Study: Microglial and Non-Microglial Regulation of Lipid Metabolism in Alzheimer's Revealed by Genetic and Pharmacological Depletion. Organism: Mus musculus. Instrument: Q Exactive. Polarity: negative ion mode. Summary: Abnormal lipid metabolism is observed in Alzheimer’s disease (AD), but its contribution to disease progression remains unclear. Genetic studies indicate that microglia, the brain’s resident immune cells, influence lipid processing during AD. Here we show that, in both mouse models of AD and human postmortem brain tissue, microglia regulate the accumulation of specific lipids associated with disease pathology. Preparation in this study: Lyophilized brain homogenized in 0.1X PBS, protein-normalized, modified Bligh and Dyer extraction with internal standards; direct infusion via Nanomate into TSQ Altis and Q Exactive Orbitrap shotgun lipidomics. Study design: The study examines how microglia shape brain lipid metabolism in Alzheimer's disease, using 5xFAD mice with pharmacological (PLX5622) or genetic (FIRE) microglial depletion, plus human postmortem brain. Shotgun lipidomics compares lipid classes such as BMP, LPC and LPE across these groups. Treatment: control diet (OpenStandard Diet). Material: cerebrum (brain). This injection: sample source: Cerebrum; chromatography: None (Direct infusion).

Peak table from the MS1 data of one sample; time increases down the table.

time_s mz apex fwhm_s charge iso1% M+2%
105 683.499 1.4e4 20 - - -
105 639.461 1.3e4 11 - - -
105 804.574 1.3e4 6 - - -
105 758.969 1.2e4 4 2 139 -
105 589.460 1.2e4 8 - - -
105 558.953 1.2e4 7 - - -
105 685.516 1.2e4 7 - - -
105 603.388 1.2e4 4 - - -
105 571.163 1.1e4 3 - - -
105 683.471 1.1e4 4 - - -
105 940.827 1.0e4 5 - - -
107 684.540 2.3e4 3 - - -
107 660.386 1.8e4 6 - - -
107 982.862 1.7e4 3 - - -
107 725.936 1.3e4 3 - - -
107 747.495 1.2e4 6 - - -
107 775.530 1.0e4 7 - - -
107 859.471 9.9e3 3 - - -
108 838.539 2.2e4 3 - - -
108 605.456 1.3e4 19 - - -
108 560.453 8.5e3 6 - - -
109 685.305 1.0e4 8 - - -
109 789.528 8.9e3 7 - - -
111 581.513 2.4e4 6 - - -
111 645.387 2.4e4 5 - - -
111 770.951 2.4e4 12 - - -
111 774.527 2.3e4 5 - - -
111 573.362 2.2e4 5 - - -
111 589.185 2.2e4 14 - - -
111 608.363 2.1e4 12 - - -
111 779.478 2.0e4 4 - - -
111 876.585 2.0e4 4 - - -
111 576.071 2.0e4 9 - - -
111 700.498 1.8e4 25 - - -
111 647.464 1.8e4 7 - - -
111 862.557 1.7e4 5 - - -
111 696.416 1.6e4 6 - - -
111 722.451 1.6e4 6 - - -
111 581.432 1.5e4 12 - - -
111 900.858 1.5e4 7 - - -
111 777.562 1.4e4 12 - - -
111 976.782 1.4e4 4 - - -
111 612.098 1.4e4 4 - - -
111 670.460 1.4e4 10 - - -
111 616.360 1.3e4 4 - - -
111 704.959 1.3e4 5 - - -
111 664.346 1.3e4 5 - - -
111 606.962 1.2e4 4 - - -
111 861.944 1.2e4 4 - - -
111 696.466 1.1e4 3 - - -
111 871.948 1.1e4 3 - - -
111 645.447 1.0e4 6 - - -
112 615.509 2.5e4 4 - - -
112 787.395 1.0e4 7 - - -
113 674.949 2.1e4 10 - - -
113 880.511 1.6e4 4 - - -
113 724.946 1.6e4 6 - - -
113 739.380 1.5e4 6 - - -
113 822.525 1.5e4 5 - - -
113 756.935 1.4e4 2 - - -
113 870.620 1.4e4 6 - - -
113 907.532 1.4e4 7 - - -
113 759.465 1.3e4 5 - - -
113 592.480 1.1e4 5 - - -
115 917.486 1.3e4 7 - - -
115 820.948 1.2e4 11 - - -
115 656.942 1.1e4 6 - - -
115 892.531 1.2e4 12 - - -
116 603.440 1.4e4 12 - - -
116 830.590 1.3e4 6 - - -
116 774.961 1.2e4 4 - - -
116 861.942 1.2e4 5 - - -
116 768.544 1.2e4 8 - - -
116 711.978 1.2e4 10 - - -
116 678.409 1.1e4 4 - - -
116 661.415 1.1e4 6 - - -
116 913.529 9.0e3 4 - - -
117 882.848 1.7e4 15 - - -
117 675.485 1.3e4 16 - - -
117 558.953 1.2e4 7 - - -
117 746.970 1.0e4 7 - - -
117 608.283 3.0e4 5 - - -
117 785.551 2.7e4 14 - - -
117 934.940 2.5e4 5 - - -
117 710.949 2.4e4 8 - - -
117 790.937 2.3e4 6 - - -
117 659.548 2.2e4 10 - - -
117 680.955 2.1e4 6 - - -
117 983.844 2.1e4 6 - - -
117 599.341 1.9e4 4 - - -
117 822.526 1.8e4 4 - - -
117 838.539 1.8e4 11 - - -
117 802.957 1.6e4 10 - - -
117 902.951 1.6e4 6 - - -
117 940.828 1.6e4 6 - - -
117 575.955 1.5e4 4 - - -
117 971.940 1.5e4 9 - - -
117 993.925 1.5e4 5 - - -
117 613.539 1.4e4 6 - - -
117 900.857 1.4e4 5 - - -
